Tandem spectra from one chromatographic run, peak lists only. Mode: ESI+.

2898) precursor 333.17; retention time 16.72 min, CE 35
strong (>30%): 255.97 315.78
weak (<5%): 238.10

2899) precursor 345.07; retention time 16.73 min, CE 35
strong (>30%): 156.10 327.15
medium (5-30%): 212.16 230.15 326.29 328.04
weak (<5%): 184.15 237.18 288.30 299.18 300.17 301.27 335.45

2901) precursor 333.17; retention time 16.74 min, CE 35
strong (>30%): 255.05 256.02 315.00 315.91
medium (5-30%): 254.44 257.05 314.23 316.89
weak (<5%): 237.14 238.20

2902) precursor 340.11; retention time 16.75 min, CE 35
strong (>30%): 322.99
medium (5-30%): 295.24 305.23 322.33
weak (<5%): 294.25

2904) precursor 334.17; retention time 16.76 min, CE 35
strong (>30%): 256.94 316.91
medium (5-30%): 316.24
weak (<5%): 239.29 274.09

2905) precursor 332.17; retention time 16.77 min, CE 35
strong (>30%): 255.05 314.94
medium (5-30%): 237.05 254.41 314.31
weak (<5%): 313.69

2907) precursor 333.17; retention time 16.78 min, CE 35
strong (>30%): 254.96 255.97 314.91 315.96
medium (5-30%): 238.15 257.05 314.27 317.06
weak (<5%): 237.17 313.60

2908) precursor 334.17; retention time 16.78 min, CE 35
strong (>30%): 256.54 257.20 316.99
medium (5-30%): 239.19 316.18
weak (<5%): 255.25 274.26

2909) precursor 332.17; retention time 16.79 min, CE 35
strong (>30%): 255.04 314.84
medium (5-30%): 254.43
weak (<5%): 237.10 271.92 323.22

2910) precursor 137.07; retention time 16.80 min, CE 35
strong (>30%): 89.98
medium (5-30%): 120.00
weak (<5%): 80.99 91.02 94.98 118.95

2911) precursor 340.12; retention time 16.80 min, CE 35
strong (>30%): 322.38 323.05
medium (5-30%): 233.20 236.18 277.22 294.22 295.14 304.04 305.12 321.60
weak (<5%): 235.24 251.21 254.14 280.24 293.34 320.15 331.19

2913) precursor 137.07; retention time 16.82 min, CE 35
strong (>30%): 90.00
medium (5-30%): 81.06 89.04 91.10 119.01 120.07
weak (<5%): 95.09 118.03

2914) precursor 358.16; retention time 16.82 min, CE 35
strong (>30%): 341.99
medium (5-30%): 177.93 256.08 324.02 324.95 342.98
weak (<5%): 219.93 223.14 238.03 255.23 306.11 307.10 314.48 315.29 350.98

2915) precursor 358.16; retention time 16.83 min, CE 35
strong (>30%): 341.12
medium (5-30%): 177.18 255.14 280.68 322.98 324.02 342.10 349.48
weak (<5%): 305.20 306.21 313.09 314.08 328.95 350.36 352.91

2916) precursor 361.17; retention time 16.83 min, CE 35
strong (>30%): 343.19
medium (5-30%): 257.23 325.01 325.96 342.57 344.07 352.14 355.08
weak (<5%): 239.01 253.97 256.59 273.22 298.42 305.05 308.14 315.27 317.14 329.29

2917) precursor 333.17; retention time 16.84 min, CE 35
strong (>30%): 255.55 256.18 315.27 316.10
medium (5-30%): 210.24 238.24 287.21 297.23 317.36 323.82
weak (<5%): 209.13 273.02 288.29 289.32 302.99

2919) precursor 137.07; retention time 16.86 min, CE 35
strong (>30%): 89.98
medium (5-30%): 81.06 88.95 91.02 119.07 119.97
weak (<5%): 95.13 118.01

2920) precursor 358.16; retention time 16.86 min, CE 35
strong (>30%): 342.05
medium (5-30%): 178.19 256.23 314.21 324.11 325.06 343.17 350.97
weak (<5%): 224.13 238.14 253.01 297.14 305.99 307.17 315.11

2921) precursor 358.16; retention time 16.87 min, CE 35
strong (>30%): 341.03
medium (5-30%): 177.08 255.15 299.24 313.20 314.22 323.01 324.18 342.20 349.75
weak (<5%): 116.16 237.13 254.52 282.14 295.21 300.22 306.04 312.20 318.12 358.42

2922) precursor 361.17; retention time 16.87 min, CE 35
strong (>30%): 343.15
medium (5-30%): 257.13 315.06 316.23 324.96 326.00 344.15 352.13
weak (<5%): 224.29 245.10 256.38 299.23 308.13 317.10 329.21 330.37

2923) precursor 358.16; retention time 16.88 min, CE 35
strong (>30%): 340.06
medium (5-30%): 177.15 253.89 295.21 311.33 312.26 313.15 321.94 341.23 349.02 351.63
weak (<5%): 191.00 257.23 303.81 317.23 319.49 322.96 334.70 349.85

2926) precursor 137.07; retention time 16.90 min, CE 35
strong (>30%): 90.02
medium (5-30%): 120.06
weak (<5%): 81.07 91.09 95.19 118.92

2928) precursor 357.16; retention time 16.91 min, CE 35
strong (>30%): 341.09
medium (5-30%): 177.08 255.10 296.26 300.23 312.17 313.30 322.37 323.15 324.33 335.74 342.22 349.96 350.85
weak (<5%): 191.24 237.14 295.62 299.32 304.87 305.83 314.23 315.24 318.19 343.96

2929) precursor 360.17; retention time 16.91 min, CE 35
strong (>30%): 342.15
medium (5-30%): 178.20 238.17 254.97 256.00 296.90 307.33 313.27 314.19 315.14 319.12 323.97 325.12 337.76 341.53 343.17 350.96
weak (<5%): 192.30 260.55 270.71 280.82 283.20 284.19 306.64 309.41 345.18 348.41 360.33

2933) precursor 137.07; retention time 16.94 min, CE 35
strong (>30%): 90.00
medium (5-30%): 120.01
weak (<5%): 81.11 91.11 95.06 118.97

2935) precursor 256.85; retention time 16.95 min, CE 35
strong (>30%): 193.28 239.22
medium (5-30%): 101.98 123.09 164.76 166.20 238.14 240.26 241.24
weak (<5%): 156.15 173.12 210.18 213.17

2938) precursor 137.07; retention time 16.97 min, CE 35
strong (>30%): 89.99
medium (5-30%): 90.96 95.03 120.04
weak (<5%): 81.12 118.92

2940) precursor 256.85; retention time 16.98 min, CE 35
strong (>30%): 193.24 239.19
medium (5-30%): 102.14 123.14 164.81 166.19 173.23 210.13 211.14 213.23 226.90 228.13 238.16 240.43 241.17
weak (<5%): 156.24 167.21 199.25 200.21 202.27 206.19 214.22 215.07 216.04 242.20 244.76 247.54 248.39

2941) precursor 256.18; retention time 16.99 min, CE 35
strong (>30%): 238.18 239.19
medium (5-30%): 166.13 210.23 211.27 214.99 227.27 228.16 241.25 244.19 247.01 256.09
weak (<5%): 120.07 156.06 199.14 214.07 232.69 235.41 240.20 242.06

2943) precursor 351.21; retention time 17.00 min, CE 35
strong (>30%): 168.03 169.02 334.90 335.92
medium (5-30%): 121.09 122.12 123.02 167.02 170.03 306.30 307.28 308.31 311.15 329.14 330.27
weak (<5%): 291.28 305.22 312.35 333.40 334.02

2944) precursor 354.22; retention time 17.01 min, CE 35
strong (>30%): 168.96 170.07 336.69
medium (5-30%): 122.03 123.07 270.71 291.24 292.26 307.22 308.24 312.15 330.21
weak (<5%): 144.09 186.22 269.99 309.29 331.17 335.22 335.86 344.53

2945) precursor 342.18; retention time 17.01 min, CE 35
strong (>30%): 162.92 324.74
medium (5-30%): 117.07 323.87
weak (<5%): 333.16

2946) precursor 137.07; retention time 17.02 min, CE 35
strong (>30%): 89.99
medium (5-30%): 95.07 119.96
weak (<5%): 81.03 91.04 118.94

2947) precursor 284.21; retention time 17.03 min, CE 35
strong (>30%): 239.20
medium (5-30%): 228.28 266.16
weak (<5%): 242.14 255.25 267.11

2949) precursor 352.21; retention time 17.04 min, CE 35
strong (>30%): 169.02 170.01 335.81 336.88
medium (5-30%): 122.07 123.06 167.95 307.26 308.27 309.34 334.67
weak (<5%): 186.18 270.98 291.26 292.35 311.39 328.98 330.18

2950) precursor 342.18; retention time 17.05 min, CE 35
strong (>30%): 162.94 324.75
medium (5-30%): 117.09 323.56

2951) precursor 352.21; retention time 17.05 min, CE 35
strong (>30%): 168.00 168.99 170.01 306.17 307.22 311.26 329.13 335.39 336.02
medium (5-30%): 121.07 122.06 123.13 268.96 269.98 290.21 291.27 308.14 312.27 328.52 330.11 334.66 344.04
weak (<5%): 185.18 186.15 187.09 207.20 317.14 352.39

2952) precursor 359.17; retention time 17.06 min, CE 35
strong (>30%): 311.24 312.23
medium (5-30%): 190.06 191.13 192.17 208.16 209.14 219.21 295.20 296.24 313.26 340.41 341.26 342.18
weak (<5%): 220.22

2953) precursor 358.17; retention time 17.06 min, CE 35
strong (>30%): 219.20 310.35 311.31 340.18 341.10
medium (5-30%): 183.20 190.16 191.15 192.24 201.19 207.14 208.16 209.16 294.29 295.29 312.25 322.30
weak (<5%): 189.14 237.27 296.27

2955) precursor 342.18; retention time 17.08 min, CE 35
strong (>30%): 162.98 324.72
medium (5-30%): 117.12 219.11 323.23
weak (<5%): 296.26 323.85

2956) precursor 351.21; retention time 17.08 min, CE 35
strong (>30%): 169.00 329.12 335.26 336.08
medium (5-30%): 122.08 123.08 168.15 170.06 290.27 291.24 306.27 307.19 311.25 312.35 328.48 330.18
weak (<5%): 121.09 167.40 186.14 269.37 308.16 317.29

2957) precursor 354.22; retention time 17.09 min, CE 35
strong (>30%): 168.93 170.02 307.14 308.20 336.19 336.98
medium (5-30%): 122.12 123.10 186.17 188.14 270.56 291.25 292.34 309.29 312.27 313.20 318.06 330.10 331.01
weak (<5%): 144.10 187.27 190.20 329.38 345.27

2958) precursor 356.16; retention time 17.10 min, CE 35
strong (>30%): 219.21 311.29 340.27 341.06
medium (5-30%): 183.16 190.12 191.14 201.23 208.15 294.28 295.30 310.24 312.26 322.20 339.67
weak (<5%): 122.03 159.20 192.23 207.28 209.16 237.18 296.35

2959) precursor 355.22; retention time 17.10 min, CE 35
strong (>30%): 170.03 308.24 337.32 338.10
medium (5-30%): 123.10 144.03 188.31 190.10 267.12 271.20 292.29 293.23 309.18 310.15 331.22 345.88
weak (<5%): 189.18 207.02 272.02 312.55 313.43 314.14 319.39

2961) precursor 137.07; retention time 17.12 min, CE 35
strong (>30%): 90.00
medium (5-30%): 81.08 89.01 91.05 94.95 119.06 120.00
weak (<5%): 115.63 118.00

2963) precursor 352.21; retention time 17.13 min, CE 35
strong (>30%): 336.23
medium (5-30%): 144.18 168.97 170.11 307.39 308.36 309.22 312.31 313.25 330.17 330.98 337.06
weak (<5%): 122.20 123.03 291.21 318.27 344.75 345.67

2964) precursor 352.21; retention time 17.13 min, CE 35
strong (>30%): 335.20
medium (5-30%): 167.99 169.12 170.03 307.23 311.24 312.18 317.25 329.06 330.05 336.19
weak (<5%): 306.27 308.22 344.07

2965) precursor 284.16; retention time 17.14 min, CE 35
strong (>30%): 228.14
medium (5-30%): 239.13 266.14
weak (<5%): 238.30

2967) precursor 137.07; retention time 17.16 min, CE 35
strong (>30%): 90.02
medium (5-30%): 89.01 91.07 119.02 119.98
weak (<5%): 81.10 95.08

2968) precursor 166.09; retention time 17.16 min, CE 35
strong (>30%): 120.04
medium (5-30%): 123.98 149.06
weak (<5%): 148.07

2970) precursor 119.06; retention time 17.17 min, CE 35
strong (>30%): 101.93
medium (5-30%): 72.05 74.99 90.06 100.91
weak (<5%): 98.56 107.35 109.97

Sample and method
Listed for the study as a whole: Medicago truncatula, blank sample
MS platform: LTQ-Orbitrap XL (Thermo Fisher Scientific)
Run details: organism: Medicago truncatula; cultivar: Jemalong A17; treatment: 13C-labeled; tissue: shoot
Dataset: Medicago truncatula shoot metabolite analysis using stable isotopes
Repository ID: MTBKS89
